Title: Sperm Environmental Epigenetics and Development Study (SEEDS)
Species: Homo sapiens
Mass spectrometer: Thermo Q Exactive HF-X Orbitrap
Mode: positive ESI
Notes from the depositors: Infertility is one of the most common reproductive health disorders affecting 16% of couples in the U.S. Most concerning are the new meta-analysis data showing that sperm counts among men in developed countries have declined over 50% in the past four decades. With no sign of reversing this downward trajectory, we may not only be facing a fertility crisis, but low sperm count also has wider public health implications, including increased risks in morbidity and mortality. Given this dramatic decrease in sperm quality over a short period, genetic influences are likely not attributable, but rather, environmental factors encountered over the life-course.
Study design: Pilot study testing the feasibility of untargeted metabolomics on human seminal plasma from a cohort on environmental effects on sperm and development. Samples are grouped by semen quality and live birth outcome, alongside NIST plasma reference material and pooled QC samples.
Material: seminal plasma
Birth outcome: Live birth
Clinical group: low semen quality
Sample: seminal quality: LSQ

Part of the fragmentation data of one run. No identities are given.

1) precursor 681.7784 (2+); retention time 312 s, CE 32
101.0713  39.4
102.0562  14.1
110.0718  100.0
129.1028  49.8
131.0507  13.6
136.0753  70.3
147.0776  19.3
185.1647  32.1
187.1472  14.5
215.1409  18.1
216.1017  13.2
221.0957  15.1
241.0817  18.3
310.1352  13.6
312.0255  12.7
326.3225  12.1
449.6962  16.7
635.9710  35.2
636.3177  15.8
663.3172  43.4
664.2975  30.8
672.7824  48.7
673.2821  27.7
675.9927  14.4
676.3030  17.2

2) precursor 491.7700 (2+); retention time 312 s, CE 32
70.0654  17.9
84.0450  4.2
84.0809  23.7
86.0965  12.8
116.0708  100.0
129.1024  43.1
152.1433  3.8
186.0892  4.2
195.1130  4.3
216.1348  3.4
222.1239  5.0
229.1557  7.1
240.1350  11.2
411.7278  4.3
420.2419  15.3
420.7442  5.3
425.7261  6.2
434.2372  12.7
434.7419  4.2
483.2553  3.3
491.7704  37.3
569.3021  3.5
754.4022  5.5
867.4703  16.9
868.4736  5.1

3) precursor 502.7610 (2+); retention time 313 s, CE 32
70.0655  15.9
72.0804  8.5
84.0445  11.6
84.0807  15.6
86.0969  19.6
101.0705  4.2
110.0715  14.9
116.0707  37.1
129.0672  2.9
129.1024  29.9
187.1442  4.8
240.1340  4.8
337.1510  3.3
431.2292  13.0
431.7341  6.5
445.2287  15.5
445.7294  8.2
454.2316  3.2
477.2418  8.0
478.2470  3.0
478.7293  3.4
480.2285  3.0
487.2515  3.6
502.7609  100.0
650.3124  4.0
765.3989  4.2
861.4441  7.4
889.4274  5.6

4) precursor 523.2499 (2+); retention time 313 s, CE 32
86.0967  11.0
87.0554  19.3
88.0394  12.1
102.0550  16.2
120.0656  45.5
171.0771  15.8
183.1496  19.5
189.0873  46.5
207.0977  59.3
216.0977  16.7
226.0828  8.9
244.0923  15.5
315.1341  16.1
355.1491  19.5
363.6628  28.9
397.6926  12.4
406.2069  88.3
406.7079  27.6
463.7213  16.8
515.2219  20.6
568.3241  9.6
601.2685  13.9
612.2383  16.2
629.2641  100.0
630.2674  21.7
811.4101  15.0
839.4013  38.7
840.3979  12.3

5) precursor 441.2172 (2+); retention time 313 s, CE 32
70.0652  32.8
84.0445  7.4
84.0810  25.0
110.0717  21.7
120.0810  30.6
129.1026  35.6
166.0612  7.4
186.0900  6.5
187.1080  3.9
195.0881  4.7
204.1352  10.7
207.1249  12.6
231.1125  26.3
235.1191  15.4
240.1338  6.1
263.6402  6.7
266.1364  6.3
312.1662  22.9
312.6680  4.3
389.2158  11.3
395.1918  3.5
432.7018  6.9
433.2058  3.6
441.2164  100.0
465.2278  7.3
493.2223  9.7
526.2706  5.2
678.2844  3.8

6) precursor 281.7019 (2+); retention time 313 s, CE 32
72.0809  58.9
110.0715  6.0
222.1511  3.7
232.1774  3.3
248.9660  3.3
250.1862  47.1
250.6871  13.1
253.8779  5.3
265.0221  5.9
266.9994  7.5
273.1897  23.6
273.6944  6.6
281.7015  24.0
284.0304  5.1
299.0616  100.0
300.0623  32.1
336.2527  27.9
337.2564  3.7
390.2968  4.1
491.3224  15.4
492.3256  4.7

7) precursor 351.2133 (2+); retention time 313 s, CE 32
51.7641  10.7
72.0809  100.0
84.0445  36.5
84.0814  30.4
86.0966  41.0
97.2476  13.4
100.6971  14.8
102.0546  16.0
110.0723  23.1
129.1024  58.0
130.0861  12.9
147.1135  22.2
171.1515  17.9
197.1289  44.0
199.0232  14.3
215.1370  27.2
216.2163  15.9
218.8705  17.5
226.1199  16.4
244.1305  21.1
261.1547  59.3
263.5425  12.4
336.9336  27.7
360.2242  33.0
459.2920  28.4

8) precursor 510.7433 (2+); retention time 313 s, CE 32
72.0811  3.9
84.0446  9.9
84.0811  13.5
86.0967  21.6
110.0714  16.2
120.0808  3.7
129.1024  14.5
187.1446  5.1
197.1278  3.2
302.8155  3.6
381.6698  3.1
382.6719  5.6
396.6672  10.1
397.1714  3.2
405.6805  4.7
439.2111  13.5
453.2137  8.4
462.2173  18.7
462.7169  3.7
495.7444  4.2
496.7386  4.1
501.2452  3.7
501.7433  13.3
502.2344  4.5
505.7306  3.8
505.9948  5.1
506.2466  3.6
510.7434  100.0

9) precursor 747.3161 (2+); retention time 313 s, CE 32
105.0653  32.6
106.0496  33.5
110.0719  80.7
110.0966  42.3
129.1021  100.0
141.0657  42.6
159.0769  45.0
175.0717  30.7
181.0610  25.3
187.0714  45.7
193.0821  77.7
198.0887  23.3
199.0708  21.9
216.0986  83.2
226.1189  30.9
240.1363  20.5
268.0904  23.6
303.1322  36.1
391.1423  27.3
408.1754  35.3
655.3022  34.2
659.2947  26.1
668.3010  38.8
672.3093  21.5
681.3132  39.0
738.3519  62.6
738.8434  32.6
928.4215  23.4

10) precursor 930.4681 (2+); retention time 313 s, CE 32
129.1019  28.6
142.1227  17.4
187.1442  60.6
197.1291  49.8
215.1400  48.5
261.1562  19.3
310.2141  20.4
332.1944  19.1
693.2839  19.8
694.2893  16.0
757.8392  16.1
758.3477  30.9
766.8588  100.0
767.3484  67.6
767.8558  13.9
791.3851  14.7
823.3892  15.9
834.3944  16.5
866.4114  21.0
921.4587  33.3
921.9473  44.5
922.4394  27.4
924.4149  18.5
1435.6265  15.3
1515.6604  16.9
1532.6685  65.7
1533.6670  45.8
1534.6504  14.5

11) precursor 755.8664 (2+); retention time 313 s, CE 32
105.0664  2.1
110.0714  7.6
129.1023  10.3
147.1123  2.1
157.0976  2.8
209.0934  1.7
216.0981  3.4
225.0996  1.7
226.1205  2.4
240.0990  1.6
241.0840  1.6
258.1063  2.1
261.1555  3.8
295.1411  2.6
313.1541  1.7
332.1943  3.3
442.1833  1.7
675.3813  1.9
682.8130  2.0
683.3144  1.6
691.8180  1.6
738.3475  1.6
746.8691  5.8
747.3555  7.3
747.8357  2.1
755.8698  100.0
812.4399  2.4
836.3578  1.5

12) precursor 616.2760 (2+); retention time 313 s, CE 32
86.0965  48.2
101.0711  29.9
102.0545  20.7
110.0715  100.0
129.0669  10.9
129.1024  77.6
130.0499  33.5
136.0765  11.3
141.0656  11.1
141.1040  13.1
147.0763  44.0
167.0836  10.4
184.1086  9.9
185.0925  41.7
195.0812  12.6
212.1029  12.5
213.0865  23.6
234.1077  28.1
240.1367  10.7
553.7767  12.9
677.9948  10.6
704.3486  13.1
713.3594  9.9
722.0445  12.5
722.3526  14.7
744.3314  11.4
744.5899  11.3
954.4470  10.1

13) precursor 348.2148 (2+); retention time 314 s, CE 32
60.8424  28.7
70.0649  39.3
84.0805  100.0
86.0962  72.6
110.0713  75.6
130.0853  42.2
147.1127  51.8
296.1733  71.6
302.7822  40.8
319.1760  86.5
319.6759  48.5
443.8268  38.2

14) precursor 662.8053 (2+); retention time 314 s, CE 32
101.0712  10.8
102.0549  12.3
119.0494  8.1
129.1024  33.2
130.0500  32.9
136.0759  100.0
147.0767  56.9
148.0768  7.7
187.0709  8.9
193.0979  10.3
217.0820  15.6
221.0928  24.0
234.1086  52.6
239.1508  7.5
240.1347  10.2
350.1340  8.7
355.1613  7.0
465.1584  8.5
576.3006  10.7
653.7976  7.4
654.2968  7.3
662.8132  57.5
704.3607  8.5
860.4519  6.7
975.4858  8.5
1091.5028  21.3
1092.5271  7.8
1178.5442  10.1

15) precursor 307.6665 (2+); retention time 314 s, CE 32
56.0586  33.7
70.0654  98.8
72.0806  39.4
97.5800  37.7
175.1150  42.8
250.6535  100.0
386.1717  47.1
396.6395  36.6

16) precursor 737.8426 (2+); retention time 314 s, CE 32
110.0718  6.3
128.0715  3.3
129.1025  10.3
172.0720  4.0
185.0923  26.3
213.0867  13.3
216.0997  3.2
327.1295  4.5
355.1680  3.6
384.1520  11.3
477.2425  6.2
552.3013  3.8
576.3079  11.0
691.3413  7.8
706.8447  5.7
707.3354  3.2
715.3613  100.0
715.8513  91.0
716.3387  30.3
737.8531  3.8
819.4387  5.6
947.4998  7.6

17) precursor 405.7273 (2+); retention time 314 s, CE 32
84.0810  8.4
86.0965  37.8
87.0555  5.5
88.0394  13.8
110.0715  51.8
129.1024  8.0
130.0863  4.4
141.1023  7.8
147.1131  8.7
156.0766  9.4
156.1025  7.2
158.0925  5.3
183.1129  8.7
186.0877  5.1
201.1236  100.0
202.1262  7.0
229.1184  12.9
251.1505  5.7
266.1617  10.4
284.1717  15.5
348.2146  7.2
397.2433  4.8
405.7274  47.9
436.2305  4.0
468.2940  7.4
565.3066  4.6
582.3351  21.9
583.3360  4.5

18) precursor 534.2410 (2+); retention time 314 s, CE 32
84.0443  2.8
84.0808  2.2
86.0966  2.7
87.0551  1.7
102.0546  1.6
110.0719  4.3
129.1027  2.5
136.0758  1.7
183.1496  1.9
216.0970  1.8
229.0788  1.5
266.0745  1.5
381.1015  3.9
412.6983  1.6
417.1984  2.3
474.7167  1.6
475.2089  2.2
483.7164  14.3
484.2194  4.8
503.2433  2.9
515.2216  1.4
525.2318  2.0
525.7301  6.1
526.2274  2.2
530.2670  1.2
534.2407  100.0
634.2256  2.1
687.3829  2.1

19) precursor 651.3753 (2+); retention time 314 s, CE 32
110.0715  57.8
129.1025  100.0
141.1023  10.9
147.0767  20.8
156.1024  12.1
186.1246  11.2
201.1235  87.5
202.1262  20.8
203.1003  11.2
229.1183  11.7
253.0928  18.2
422.2189  15.4
462.2421  11.3
472.2779  17.4
536.7438  14.5
571.3455  11.3
578.2865  9.8
586.7626  22.9
590.3458  12.2
591.3445  13.4
593.2966  13.3
641.8038  25.1
642.3010  28.4
660.3720  10.2
706.3725  11.6
731.4051  14.1
830.4711  12.9
843.4285  12.7

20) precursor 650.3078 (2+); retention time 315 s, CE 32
110.0715  20.5
129.1024  3.1
130.0653  2.3
141.1024  4.1
156.1019  5.0
175.1195  3.6
201.1236  34.0
202.1265  2.2
229.1184  4.3
253.0931  7.6
421.7170  6.7
422.2195  2.3
462.2450  5.4
536.2520  5.1
577.2666  4.9
586.2604  6.9
586.7592  3.1
590.3417  7.3
592.7966  3.9
641.3035  7.3
641.8002  7.8
642.2963  2.7
650.3085  100.0
705.3689  4.9
710.2738  2.2
714.3365  2.1
842.4283  5.0
1071.4957  2.3

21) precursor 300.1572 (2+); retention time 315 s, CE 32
95.0486  5.3
107.0490  16.4
110.0713  18.9
119.0496  30.6
123.0443  41.0
147.0436  24.1
148.0763  7.6
165.0547  35.4
222.1615  6.1
245.1463  10.2
254.1518  35.0
254.6523  9.6
262.1825  14.4
277.1548  100.0
277.2243  4.9
277.6563  27.6
280.1915  32.3
282.0530  21.8
284.0368  10.1
294.2024  4.2
300.1588  74.3
302.0608  20.7
371.2454  5.8
389.2584  12.3
390.2529  4.7
417.2491  4.8
435.2584  5.3

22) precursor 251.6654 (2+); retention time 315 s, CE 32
69.0700  13.8
72.0813  20.4
84.0810  21.2
86.0966  100.0
98.9839  17.5
129.1019  62.7
131.0018  17.2
138.0544  23.2
162.0774  10.6
188.9696  53.8
191.0248  9.1
192.0528  10.5
206.9808  85.4
218.9800  38.4
236.9899  59.1
237.9933  18.0
240.1344  33.2
371.2284  12.9
389.2407  12.5

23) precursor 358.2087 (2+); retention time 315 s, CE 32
70.0656  7.0
72.0809  52.0
87.0558  10.5
88.0394  17.5
110.0720  9.2
116.0704  5.8
127.0874  14.9
141.1027  20.3
142.0976  7.6
158.0939  10.9
169.0968  17.8
171.1505  4.9
175.1192  30.6
186.1241  100.0
187.1285  5.7
201.1232  9.0
214.1168  18.3
229.1202  6.2
251.1418  4.7
257.1616  9.4
274.1873  40.0
341.1822  17.4
341.6806  5.4
385.2223  5.5
403.2329  23.4
502.2998  59.1
503.2992  12.3
611.3440  6.2

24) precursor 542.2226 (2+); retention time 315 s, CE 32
84.0445  20.1
84.0807  14.4
86.0964  23.7
87.0551  4.1
101.0702  6.7
102.0538  4.6
110.0714  37.8
129.1027  17.6
130.0486  8.4
147.0761  6.5
201.1239  16.0
216.0972  5.0
254.1240  5.8
381.1465  10.7
491.7011  8.5
502.6855  4.9
504.2452  16.1
504.5799  10.0
504.9152  4.6
511.2137  10.0
511.6948  5.1
518.2122  4.2
520.2139  12.7
520.7088  4.5
533.2204  13.5
533.7166  12.6
542.2219  100.0
755.8483  5.0

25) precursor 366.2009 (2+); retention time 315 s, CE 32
58.0652  19.8
70.0651  61.7
72.0805  65.4
72.1775  18.4
84.0442  33.3
84.0809  54.2
86.0966  43.4
87.0555  38.5
88.0395  30.2
102.0561  30.0
110.0722  100.0
127.0868  23.0
129.1025  47.4
137.0461  56.2
138.0541  38.7
147.0767  24.7
152.0704  32.2
156.0769  73.1
183.1538  21.2
186.1254  59.4
314.1860  23.5
335.1690  68.0
366.2051  61.8
392.6811  43.4
442.2161  38.9

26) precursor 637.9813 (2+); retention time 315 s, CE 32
93.0453  5.0
101.0712  5.3
105.0661  8.5
110.0714  100.0
111.0745  3.9
129.1024  23.4
136.0750  15.5
156.0772  6.5
164.1188  4.7
201.1243  4.7
209.1406  11.5
216.0993  6.0
237.1257  16.6
253.0935  3.5
266.1638  4.0
402.1769  6.2
527.2797  4.0
561.8119  7.0
562.3141  3.8
593.7888  3.6
593.9588  4.9
594.1266  14.1
594.2982  6.7
635.3145  4.5
712.5545  7.7
712.9513  4.1
847.9510  4.8
848.4645  4.8

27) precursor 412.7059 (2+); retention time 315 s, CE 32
59.2163  13.2
70.0653  71.0
84.0810  53.2
86.0964  23.8
87.0544  15.6
110.0714  79.7
120.0811  39.9
129.1031  53.0
141.1020  14.7
147.1137  15.9
166.7787  14.3
189.0151  18.7
201.1223  23.3
231.1126  31.4
235.1242  27.9
283.6584  29.8
301.1406  53.4
412.7093  100.0

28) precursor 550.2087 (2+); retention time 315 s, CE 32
84.0443  64.7
84.0810  57.5
86.0965  42.8
101.0712  32.2
102.0549  42.5
110.0716  100.0
129.0680  29.7
129.1025  79.3
136.0757  43.1
147.0771  43.7
183.1500  20.2
433.1692  37.2
519.1989  15.9
526.2008  20.1
528.2010  22.8
528.6969  14.9
532.2409  23.1
541.2140  24.4
550.2042  69.6
576.3114  16.0
644.8159  92.9
645.0673  35.9
657.5639  15.1
666.5723  74.4
666.8218  26.6
691.3416  29.9
737.3375  15.4
852.8940  15.2

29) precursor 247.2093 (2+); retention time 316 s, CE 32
55.9349  3.3
56.9653  3.3
58.0655  17.7
70.0654  3.6
72.0813  3.2
84.0811  20.1
84.9599  26.7
85.0287  17.8
86.0318  9.1
88.0758  59.1
112.1124  31.2
130.1125  8.9
144.1094  5.8
161.0957  3.8
188.1006  5.5
201.1618  5.0
205.0393  5.5
210.1678  7.8
215.0203  5.7
233.0333  6.4
238.6961  100.0
239.1968  31.3
275.2008  8.0
302.8168  5.4
348.2546  5.6
365.2796  29.1
366.2824  5.0
436.3571  6.8

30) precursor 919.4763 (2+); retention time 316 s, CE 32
129.1029  8.7
185.0929  3.2
187.1453  6.0
197.1295  5.4
215.1407  5.8
216.0983  3.1
261.1566  3.8
417.2051  2.2
746.8601  2.6
747.3504  2.6
755.8710  18.2
756.3524  14.6
756.8520  3.4
812.4266  4.7
871.0544  2.7
896.4290  2.6
901.4061  4.2
901.7533  3.7
902.0955  2.9
907.4108  3.4
910.4608  3.1
910.9431  4.1
913.0742  2.8
913.4269  2.8
913.7668  2.9
919.4642  100.0
1510.7223  4.3
1511.7058  3.0

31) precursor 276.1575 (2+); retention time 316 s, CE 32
50.9267  76.3
54.4604  68.3
61.2713  77.8
84.0804  99.9
85.0293  89.7
124.5044  80.6
230.1367  90.0
232.7677  94.9
302.7493  100.0
476.8925  87.5

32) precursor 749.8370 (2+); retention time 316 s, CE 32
105.0659  7.6
106.0500  11.1
119.0488  8.3
129.1024  17.3
136.0759  100.0
148.0759  8.3
175.0711  7.3
187.0720  7.6
193.0842  15.1
216.0981  23.0
221.0924  31.9
226.1184  7.3
239.1505  8.7
240.1350  9.7
303.1307  11.3
350.1344  12.7
355.1618  15.6
408.1708  7.3
639.7942  7.4
653.7994  12.4
688.3118  7.4
697.3210  12.6
740.8356  13.0
741.3253  12.3
749.8399  81.8
1091.5020  15.3
1149.5581  9.2
1178.5413  7.9

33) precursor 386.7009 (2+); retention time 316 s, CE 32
70.0652  9.1
82.0651  3.2
84.0445  6.8
86.0965  6.9
102.0548  4.2
110.0602  7.2
112.0871  6.4
128.0710  8.9
166.1142  5.7
175.1188  4.1
222.6563  8.1
230.6340  7.2
286.6422  5.4
287.1774  12.0
287.6771  3.9
308.1641  41.8
308.6647  8.3
343.1839  5.5
356.1895  4.1
364.7062  100.0
365.2073  30.2
386.6999  3.5

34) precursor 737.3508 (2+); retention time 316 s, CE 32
110.0716  5.2
129.1023  6.6
185.0923  12.9
213.0871  7.1
327.1301  3.5
384.1511  8.1
477.2405  3.5
576.3106  5.5
691.3372  5.5
706.8527  3.2
715.3587  100.0
715.8456  47.3
737.3607  24.5
819.4346  3.8
947.4920  5.5

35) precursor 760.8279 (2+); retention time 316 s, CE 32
110.0716  2.9
119.0495  2.1
129.1027  3.4
136.0760  22.4
148.0756  1.9
193.0981  2.4
216.0984  1.5
221.0937  5.6
350.1385  1.5
415.1638  1.4
430.1527  2.3
478.2799  1.7
487.1421  5.2
529.2216  3.9
550.2597  2.3
586.2653  2.1
644.2575  1.9
708.3218  2.1
742.3624  2.0
743.3409  4.6
751.8328  4.3
752.3070  2.9
760.8309  100.0
772.3374  1.5
900.4105  1.6
1034.5077  1.7
1056.5157  2.3
1171.5348  2.4

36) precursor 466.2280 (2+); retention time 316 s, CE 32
70.0653  77.3
84.0444  38.8
84.0806  36.2
86.0965  24.9
93.0447  13.4
96.6124  13.1
100.9367  13.3
101.0712  12.2
106.3916  11.3
110.0715  100.0
113.9551  15.4
120.0640  23.8
120.0817  25.2
129.1018  41.3
201.1224  16.4
207.0969  14.5
380.1004  14.6
497.2027  19.0
515.2195  41.7
837.6736  13.0

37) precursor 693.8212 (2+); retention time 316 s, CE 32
110.0716  100.0
120.0809  22.3
129.1024  97.2
157.0983  17.2
186.0881  18.2
235.1191  23.9
240.1353  24.7
319.1401  30.2
581.2802  23.1
581.6081  41.1
581.9384  20.8
669.5717  44.5
669.8264  41.4
670.0789  20.9
672.5730  26.0
672.8268  18.4
680.0751  50.3
680.3289  48.1
680.5790  24.8
684.5772  30.7
684.8310  28.9
689.0802  57.9
689.3347  60.3
689.5845  26.5
693.8267  44.7
871.4081  32.5
871.9031  59.2
872.3999  29.0

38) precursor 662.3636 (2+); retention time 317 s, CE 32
110.0715  60.3
120.0810  22.7
129.1024  100.0
136.0760  10.7
222.1254  9.5
240.1346  17.7
319.1420  10.5
420.2412  18.9
434.2386  8.8
593.9261  23.1
594.2536  21.0
617.0414  19.9
617.2900  22.2
617.5403  15.1
621.5452  12.1
621.7933  13.5
622.0443  8.8
657.8040  22.0
658.0568  32.3
658.3072  25.2
658.5574  9.0
798.3501  8.8
803.0308  8.9
841.8528  11.7
842.3579  9.1
890.3781  37.7
890.8768  34.5
891.3768  10.7

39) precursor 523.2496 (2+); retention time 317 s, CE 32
84.0446  45.9
84.0809  59.6
86.0965  37.0
101.0710  25.6
110.0715  100.0
120.0810  71.0
129.0695  11.0
129.1024  94.8
136.0756  14.0
157.0978  15.8
166.0618  12.0
185.0928  10.6
186.0883  18.0
207.1234  11.4
216.0975  11.7
235.1189  25.4
240.1354  21.9
319.1399  20.8
420.2413  20.2
420.7423  12.5
434.2361  13.2
477.7340  20.3
526.2600  35.3
526.7594  17.3
581.2767  15.0
581.6039  17.9
599.7919  12.9
600.2914  12.9

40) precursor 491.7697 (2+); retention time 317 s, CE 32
70.0653  19.7
84.0446  6.3
84.0810  21.8
86.0965  15.1
110.0714  5.3
116.0707  100.0
129.1024  44.4
152.1432  3.8
186.0877  3.2
195.1137  4.7
216.1341  3.2
222.1238  5.3
229.1553  5.7
240.1354  10.8
411.7295  4.9
420.2392  14.2
420.7462  6.1
423.1982  3.0
425.7271  4.5
434.2403  11.6
434.7408  5.1
483.2502  3.1
491.7695  47.4
754.3760  5.4
867.4702  20.2
868.4798  7.2

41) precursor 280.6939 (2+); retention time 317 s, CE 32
70.0651  4.0
72.0809  46.5
110.0713  6.1
249.1785  50.5
249.6798  17.5
265.0197  9.9
266.9976  5.5
272.1822  21.9
272.6820  5.9
280.6929  25.0
283.0309  18.2
299.0616  100.0
334.2357  27.3
335.2451  5.3
489.3054  9.3

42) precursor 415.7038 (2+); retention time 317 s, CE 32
70.0653  12.4
84.0444  9.0
84.0806  8.4
85.0285  4.9
86.0966  18.2
88.0396  6.7
102.0549  8.0
110.0717  19.4
112.0869  7.1
122.0600  6.7
129.1027  9.4
150.0549  3.6
156.0767  6.5
166.1141  5.6
168.0656  8.2
175.1189  4.5
201.1228  10.8
222.6569  7.2
230.6353  9.5
286.6433  4.6
287.1757  12.7
337.1658  36.9
337.6674  8.2
343.1909  4.2
393.7099  100.0
394.2092  35.3
454.9174  3.5
463.5934  6.6

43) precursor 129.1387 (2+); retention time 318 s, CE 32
55.0548  3.4
56.0498  3.6
58.0653  5.5
59.0493  6.3
68.9979  4.0
69.0698  5.6
72.0817  4.0
74.0241  3.5
82.0645  4.1
83.0492  5.5
83.0688  6.7
84.0444  100.0
84.0808  62.9
96.9374  8.7
97.0036  5.1
101.0601  7.8
112.0745  4.5
112.1122  48.9
113.0191  20.8
114.9478  5.5
115.0147  98.1
127.0343  22.9
129.1381  30.8
132.9584  3.5
133.0256  9.2
202.8290  3.4
215.6749  4.7
252.1814  4.1

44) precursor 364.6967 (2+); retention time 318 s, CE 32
70.0650  40.6
84.0446  33.2
84.0811  36.0
86.0966  22.2
110.0725  30.5
129.1024  41.9
136.0748  15.5
175.1170  17.9
217.8436  15.3
219.0776  17.2
287.1757  37.1
298.1905  19.7
308.1608  100.0
308.6692  21.0
313.1800  71.8
343.1876  27.8
355.6933  21.3
390.7383  16.2
460.6426  19.6

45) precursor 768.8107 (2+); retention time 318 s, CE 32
110.0715  4.9
119.0494  3.1
129.1023  5.4
136.0756  24.5
136.0974  2.0
137.0765  2.3
148.0771  1.9
221.0934  2.2
302.7960  2.6
420.1086  2.3
484.2079  2.1
536.7297  7.0
537.2430  2.7
548.2166  2.3
594.2473  3.7
659.2811  2.0
672.7756  2.1
707.2766  2.2
716.2852  3.7
725.2941  1.8
737.7988  1.8
750.8010  2.0
751.3185  4.3
759.8054  13.0
760.3013  11.4
760.8087  2.6
768.8055  100.0
1130.4148  1.9

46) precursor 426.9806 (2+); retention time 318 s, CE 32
70.0654  50.0
70.6165  24.5
72.0811  45.8
84.0443  38.0
84.0807  82.2
100.1109  30.2
100.5243  26.6
110.0716  65.9
129.1026  100.0
156.0777  39.5
383.3797  29.2

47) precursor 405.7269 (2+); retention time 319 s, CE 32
72.0807  7.9
84.0448  12.8
84.0808  16.3
86.0964  41.5
88.0394  18.2
89.2812  5.6
110.0718  64.5
112.1120  8.0
129.1027  28.5
129.6519  6.7
136.0764  19.6
137.0795  10.5
141.1026  6.3
156.0766  16.9
156.1025  10.4
183.1145  7.1
201.1241  80.8
211.0854  40.3
227.1387  10.1
229.0959  100.0
230.0992  9.0
239.6481  6.0
248.1087  7.2
284.1715  9.2
405.7287  34.2
582.3354  8.8
627.5676  6.9

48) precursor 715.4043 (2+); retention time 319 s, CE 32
101.0711  3.9
102.0549  4.4
129.1024  46.7
130.0499  8.1
140.0707  7.2
147.0765  14.8
184.1077  5.0
185.0911  4.1
186.1239  7.9
194.0927  3.3
212.1030  7.7
216.0984  9.2
230.1148  4.1
240.1346  10.0
260.1601  7.5
341.1409  3.7
565.3024  4.0
583.3067  5.1
585.3384  3.9
633.3710  4.1
642.3734  5.2
660.3735  4.7
706.4081  24.6
706.8942  43.2
707.3793  15.7
715.4066  100.0
731.4036  6.8
830.4728  5.5

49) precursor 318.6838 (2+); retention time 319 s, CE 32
84.0444  14.9
110.0715  23.7
130.0501  28.2
156.0768  11.8
202.8749  5.7
204.6357  4.8
218.1604  4.7
218.8696  5.6
220.8827  5.3
232.1577  7.9
241.1584  5.5
246.1553  15.7
246.6523  6.4
255.1597  12.2
269.1572  15.0
269.6584  6.3
286.6744  9.4
292.1581  7.3
295.1672  5.4
295.6810  39.0
296.1803  10.8
309.6767  5.1
310.1795  4.6
318.6830  100.0
322.9539  4.6
352.2446  8.6
454.2684  4.9
507.3002  4.3

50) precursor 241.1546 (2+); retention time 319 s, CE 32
72.0810  15.8
81.0705  22.5
84.0446  41.0
131.0862  15.0
134.0969  14.0
145.1049  18.4
152.1136  24.8
153.1031  57.0
154.1112  22.5
160.8976  18.0
167.1039  15.2
174.1083  47.5
175.1167  14.3
183.1141  14.2
183.9133  82.9
201.9231  22.6
209.0123  12.2
210.1555  47.9
210.9891  16.1
211.0291  16.6
223.1424  17.7
227.0210  100.0
227.9398  29.5
229.0020  91.0
232.1486  64.5
232.6520  15.9
243.0207  43.0
259.0446  12.0

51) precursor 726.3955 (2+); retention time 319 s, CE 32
101.0709  2.6
110.0716  6.8
129.0669  2.3
129.1024  19.4
130.0506  3.8
140.0710  4.0
147.0769  5.3
184.1078  4.1
185.0936  3.1
194.0943  2.6
212.1047  3.7
240.1345  4.4
583.3193  2.6
630.8575  2.7
643.3574  5.8
653.3701  2.5
678.4067  3.5
682.3620  3.7
708.3436  3.5
717.3959  16.8
717.8828  27.0
718.3637  9.8
726.3972  100.0
753.3874  6.6
852.4616  8.1
853.4551  2.4
965.5609  5.6
1093.6493  2.7
